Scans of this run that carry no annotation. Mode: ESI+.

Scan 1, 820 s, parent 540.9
strong (>30%): 89.1 133.2 327.5
medium (5-30%): 130.2 177.3 262.4 328.5 540.9 541.0
weak (<5%): 90.2 134.2 221.4 239.4 283.5 523.9

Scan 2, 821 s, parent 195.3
strong (>30%): 89.1 133.2
medium (5-30%): 114.1 132.3 146.8 146.8 173.5 195.3
weak (<5%): 68.6 81.8 83.2 141.9 146.8 179.0

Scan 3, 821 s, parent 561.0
strong (>30%): 259.4 309.5 493.8 494.8 561.1
medium (5-30%): 81.2 95.2 97.2 121.2 125.2 173.5 189.3 203.3 217.4 227.4 235.4 260.4 310.6

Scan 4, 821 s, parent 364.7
strong (>30%): 73.1 89.1 151.2
medium (5-30%): 71.2 85.2 107.2 133.2 152.3 319.6 347.6
weak (<5%): 90.2 130.2 161.2 173.5 179.3 210.4 320.6 364.7

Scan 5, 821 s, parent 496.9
strong (>30%): 89.1 133.2 283.5
medium (5-30%): 177.3 284.5 496.9
weak (<5%): 130.2 134.2 195.3 239.4 479.9

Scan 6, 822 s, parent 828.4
strong (>30%): 828.4
medium (5-30%): 497.8 498.8 571.9
weak (<5%): 92.0 92.0 92.2 92.2 173.5 173.5 185.2 207.1 313.6 353.6 354.6 572.9

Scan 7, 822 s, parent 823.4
strong (>30%): 229.4 313.6 314.6 467.8 468.8
medium (5-30%): 109.2 269.4 277.5 351.6 369.6 507.9 508.9 590.1 591.1 608.1 609.1
weak (<5%): 155.3 230.4

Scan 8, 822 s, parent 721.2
strong (>30%): 229.4 285.5 313.6 523.9 524.9
medium (5-30%): 95.2 147.3 165.3 173.5 267.4 286.5 314.6 497.8 509.0 527.0
weak (<5%): 230.4 510.0 528.0

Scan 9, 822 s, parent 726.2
strong (>30%): 173.5 497.8 498.8
medium (5-30%): 116.4 146.9 173.5 173.6 239.0 239.5 251.4 253.4 273.1 313.6 356.2 368.6 469.7 471.7 686.1

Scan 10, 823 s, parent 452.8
strong (>30%): 89.1 133.2 239.4
medium (5-30%): 177.3 240.4
weak (<5%): 130.2 134.2 151.2 195.3 435.8

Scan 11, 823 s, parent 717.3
strong (>30%): 89.1 133.2 503.8 717.3
medium (5-30%): 87.1 134.2 177.3 221.4 225.3 281.4 313.6 314.6 504.8 519.9 520.9
weak (<5%): 90.2 161.3 459.7

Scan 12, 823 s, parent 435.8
strong (>30%): 89.1 133.2 173.5 195.3 239.4
medium (5-30%): 87.1 130.2 151.2 177.3 240.4 269.5 435.7
weak (<5%): 69.1 97.2 149.2 187.8 204.3 394.7

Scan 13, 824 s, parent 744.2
strong (>30%): 744.2
medium (5-30%): 173.5 173.5 313.6 497.8 551.1
weak (<5%): 83.8 132.6 141.5 156.5 173.5 173.6 173.6 173.9 289.2 442.3 548.0 580.0

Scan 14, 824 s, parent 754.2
strong (>30%): 754.2
medium (5-30%): 279.4 497.8
weak (<5%): 313.6 497.7 498.7 498.8 592.0

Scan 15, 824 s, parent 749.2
strong (>30%): 313.6 519.9 551.9
medium (5-30%): 161.3 189.3 207.3 225.3 281.4 282.4 313.5 314.6 520.9 537.9 538.9 552.9
weak (<5%): 173.5 226.3 314.5

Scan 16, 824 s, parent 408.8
strong (>30%): 89.1 195.3
medium (5-30%): 133.2 151.2 177.3 196.3
weak (<5%): 107.2

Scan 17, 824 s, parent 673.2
strong (>30%): 89.1 133.2 177.3 459.7 673.2
medium (5-30%): 87.1 130.2 134.2 221.4 415.7 460.7
weak (<5%): 90.2 131.2 173.5 283.5 371.6 656.2 657.2

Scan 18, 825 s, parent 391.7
strong (>30%): 89.1 133.2 195.3
medium (5-30%): 107.2 151.2 173.5 177.3 196.3
weak (<5%): 71.2 85.2 87.1 90.2 130.2 134.2 149.2 173.5

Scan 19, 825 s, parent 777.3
strong (>30%): 313.6
medium (5-30%): 146.9 173.5 173.5 177.9 309.5 314.6 337.3 420.2 428.4 441.4 455.4 497.8 516.5 519.9 732.4 742.2 777.3

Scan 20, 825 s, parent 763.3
strong (>30%): 101.2 173.5 227.4 245.4 313.6 314.6 483.8 484.9
medium (5-30%): 97.1 189.3 245.3 519.9 533.9 537.9 551.9 566.0 567.0 763.3

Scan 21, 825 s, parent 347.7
strong (>30%): 89.1 151.2
medium (5-30%): 85.2 130.2 133.2 173.5 173.5
weak (<5%): 65.4 66.6 71.2 74.9 75.1 90.2 107.3 113.2 154.3 265.5

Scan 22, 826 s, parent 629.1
strong (>30%): 89.1 133.2 177.3 415.7 629.1
medium (5-30%): 87.1 130.2 134.2 221.4 371.6 416.7 612.1
weak (<5%): 90.2 131.2 173.5 239.4 283.5 327.5

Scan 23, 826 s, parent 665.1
strong (>30%): 229.4 313.6 467.8 468.8
medium (5-30%): 95.2 109.2 155.3 173.3 173.5 173.5 230.4 314.6 665.1
weak (<5%): 81.2 337.6 467.9 495.8 496.8

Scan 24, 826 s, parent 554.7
strong (>30%): 89.1 133.2 223.3 225.3 355.4 356.4 357.4 371.6 373.5
medium (5-30%): 91.1 177.3 285.3 287.3 301.4 358.4 371.5 372.5 374.5

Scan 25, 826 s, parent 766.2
strong (>30%): 173.5 766.2
medium (5-30%): 161.3 173.5 179.8 200.5 227.4 273.5 313.6 314.6 315.5 347.6 365.6 497.8 555.0 569.9 604.1 766.3

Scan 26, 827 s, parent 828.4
strong (>30%): 828.4
medium (5-30%): 497.8 498.8 571.9
weak (<5%): 92.0 92.0 92.2 92.2 173.5 285.3 313.6 353.6 355.4 572.9 666.2 670.1 671.1

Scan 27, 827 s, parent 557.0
strong (>30%): 89.1 133.2 371.6
medium (5-30%): 173.5 177.3 223.3 225.3 327.5 356.4 357.4 358.4 372.5 372.6 373.5 374.5 539.9 541.0 557.0

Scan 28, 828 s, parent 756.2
strong (>30%): 756.2
medium (5-30%): 281.4 497.8 499.7
weak (<5%): 84.0 84.0 173.5 282.4 313.6 498.8 500.7 594.0

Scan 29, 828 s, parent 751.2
strong (>30%): 313.6 315.5 554.0 555.0
medium (5-30%): 163.3 181.3 191.3 209.3 227.4 283.4 314.6 316.5 539.9 540.9
weak (<5%): 109.2 111.2 173.5 521.9

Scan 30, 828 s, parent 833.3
strong (>30%): 235.3 313.6 473.8 474.8
medium (5-30%): 97.2 161.2 173.5 173.5 236.3 239.5 311.6 314.6 324.5 636.1 637.1 655.1
weak (<5%): 95.2 127.2

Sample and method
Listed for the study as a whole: Synechococcus, environmental samples
Acquired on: Orbitrap ID-X
Run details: material: algal extract; method: Orbitrap ID-X, positive mode, MS2; extract: PPL solid-phase extraction
Study: DOM Interlab-LCMS 2021 - lab13
